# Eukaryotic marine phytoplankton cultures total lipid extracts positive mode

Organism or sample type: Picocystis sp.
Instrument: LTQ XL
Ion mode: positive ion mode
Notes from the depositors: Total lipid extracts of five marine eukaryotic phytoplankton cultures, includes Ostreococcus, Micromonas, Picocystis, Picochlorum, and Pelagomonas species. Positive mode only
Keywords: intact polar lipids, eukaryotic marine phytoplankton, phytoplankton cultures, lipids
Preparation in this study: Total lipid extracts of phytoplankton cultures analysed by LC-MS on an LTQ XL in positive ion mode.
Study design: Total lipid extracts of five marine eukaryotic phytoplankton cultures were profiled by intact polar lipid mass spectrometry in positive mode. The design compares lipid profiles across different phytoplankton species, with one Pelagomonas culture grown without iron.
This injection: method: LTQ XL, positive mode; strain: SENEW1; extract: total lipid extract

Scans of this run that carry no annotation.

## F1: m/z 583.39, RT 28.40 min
565.3856 100
547.5490 8
509.4334 21
491.3881 83
473.3061 27
407.4597 7
337.3072 10
335.2547 18
231.2168 7
229.2039 8

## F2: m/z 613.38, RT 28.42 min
595.3674 100
577.4578 10
543.2934 6
539.3473 23
529.3964 6
521.4645 39
503.3714 19
489.4274 10
337.2564 8
335.3007 11

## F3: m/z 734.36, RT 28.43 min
716.3043 8
715.2853 15
702.2783 55
594.4365 4
593.3653 100
561.3623 31

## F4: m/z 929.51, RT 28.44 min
767.4047 9
682.3027 17
681.2581 55
652.2641 26
651.2877 100
587.4056 41
586.4599 44
585.5515 25
568.5062 9
489.2800 8

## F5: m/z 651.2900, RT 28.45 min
490.3024 20
489.2018 100
405.0660 14
347.0698 9

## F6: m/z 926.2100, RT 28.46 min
727.3124 16
585.5106 6
584.3750 32
583.3619 100
566.4709 9
565.3619 22
491.3847 13
337.3232 9
336.2843 8
335.2129 52

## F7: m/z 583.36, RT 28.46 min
566.4732 30
565.3701 100
547.4391 10
527.4227 8
509.3995 22
492.4109 16
491.3588 84
473.4774 25
337.3268 10
335.2516 20

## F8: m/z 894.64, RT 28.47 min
877.3569 31
836.6111 42
835.5282 67
834.7542 34
833.5498 100
709.6201 24
616.2661 34
615.2607 82
614.2929 36
590.5406 24

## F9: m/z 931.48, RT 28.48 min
767.4669 9
682.2615 26
681.3306 80
654.3147 10
653.2696 37
652.3036 37
651.2713 100
589.4643 25
588.4894 12
571.4777 8

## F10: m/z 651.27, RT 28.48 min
490.2512 23
489.2253 100
405.1190 14
347.1060 8

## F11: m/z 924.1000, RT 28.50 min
745.0666 6
727.3502 18
646.2787 3
583.3599 100
565.3462 25
491.3649 15
473.3569 5
337.3133 8
335.1936 47
305.2904 4

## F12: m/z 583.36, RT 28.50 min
565.3835 100
547.3828 10
527.4223 8
509.5006 23
491.3190 74
473.3958 23
337.2720 11
335.3105 15
231.1827 7
228.9758 7
